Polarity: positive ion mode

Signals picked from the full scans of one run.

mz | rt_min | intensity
182.963 | 0.09 | 1.3e1
185.988 | 0.10 | 1.5e1
158.008 | 0.11 | 1.3e1
155.011 | 0.14 | 2.2e1
145.940 | 0.16 | 2.0e1
143.964 | 0.21 | 2.2e1
118.945 | 0.22 | 1.3e1
139.968 | 0.23 | 1.9e1
117.938 | 0.23 | 1.3e1
201.017 | 0.29 | 1.2e1
185.989 | 0.35 | 1.6e1
186.963 | 0.36 | 2.4e1
185.994 | 0.36 | 1.2e1
130.972 | 0.40 | 2.6e1
158.012 | 0.43 | 1.2e1
158.966 | 0.44 | 5.6e1
130.970 | 0.50 | 3.0e1
139.969 | 0.50 | 1.8e1
201.012 | 0.51 | 1.1e1
128.952 | 0.53 | 3.5e1
186.967 | 0.53 | 2.3e1
155.006 | 0.54 | 2.4e1
185.993 | 0.58 | 1.2e1
143.963 | 0.59 | 2.1e1
117.937 | 0.60 | 1.6e1
128.955 | 0.61 | 3.2e1
135.948 | 0.61 | 1.4e1
118.945 | 0.62 | 1.3e1
102.097 | 0.64 | 1.3e1
139.969 | 0.66 | 1.2e1
146.168 | 0.69 | 3.8e1
133.003 | 0.69 | 2.5e1
869.841 | 0.70 | 4.9e1
868.851 | 0.70 | 4.2e1
585.892 | 0.70 | 4.0e1
451.907 | 0.70 | 3.7e1
727.860 | 0.70 | 3.6e1
482.858 | 0.70 | 3.3e1
301.907 | 0.70 | 2.8e1
203.972 | 0.70 | 1.8e1
800.336 | 0.70 | 1.1e1
611.900 | 0.71 | 6.1e1
870.843 | 0.71 | 5.9e1
756.862 | 0.71 | 5.3e1
123.045 | 0.71 | 4.5e1
558.864 | 0.71 | 4.3e1
443.885 | 0.71 | 4.1e1
586.891 | 0.71 | 3.8e1
753.861 | 0.71 | 3.6e1
900.802 | 0.71 | 3.5e1
241.010 | 0.71 | 3.3e1
481.861 | 0.71 | 2.9e1
232.932 | 0.71 | 2.4e1
103.559 | 0.71 | 2.3e1
402.945 | 0.71 | 2.2e1
657.842 | 0.71 | 1.4e1
528.892 | 0.72 | 6.1e1
754.860 | 0.72 | 5.0e1
499.908 | 0.72 | 4.7e1
263.939 | 0.72 | 4.6e1
725.874 | 0.72 | 3.2e1
149.960 | 0.72 | 3.1e1
261.036 | 0.72 | 3.0e1
152.043 | 0.72 | 2.9e1
265.942 | 0.72 | 2.8e1
189.101 | 0.72 | 2.6e1
699.859 | 0.72 | 2.4e1
867.846 | 0.72 | 2.3e1
401.939 | 0.72 | 1.7e1
769.838 | 0.72 | 1.4e1
557.864 | 0.73 | 5.2e1
683.849 | 0.73 | 2.7e1
784.820 | 0.73 | 2.7e1
153.036 | 0.73 | 2.3e1
298.948 | 0.74 | 4.3e1
105.007 | 0.74 | 3.4e1
113.966 | 0.74 | 1.5e1
399.153 | 0.83 | 5.2e1
304.160 | 0.84 | 4.8e1
350.779 | 0.84 | 4.4e1
120.069 | 0.85 | 6.0e1
118.089 | 0.86 | 5.2e1
149.069 | 0.90 | 3.3e1
189.042 | 0.92 | 3.8e1
204.090 | 0.92 | 3.5e1
519.188 | 0.92 | 2.3e1
330.062 | 0.93 | 5.6e1
677.192 | 0.93 | 4.9e1
451.061 | 0.93 | 4.4e1
448.177 | 0.93 | 4.1e1
187.110 | 0.93 | 3.5e1
1125.336 | 0.94 | 4.1e1
360.155 | 0.94 | 3.0e1
525.671 | 0.94 | 2.4e1
346.055 | 0.94 | 1.5e1
134.047 | 0.95 | 5.2e1
836.140 | 0.95 | 4.8e1
462.196 | 0.95 | 4.5e1
837.148 | 0.96 | 5.4e1
861.128 | 0.96 | 3.9e1
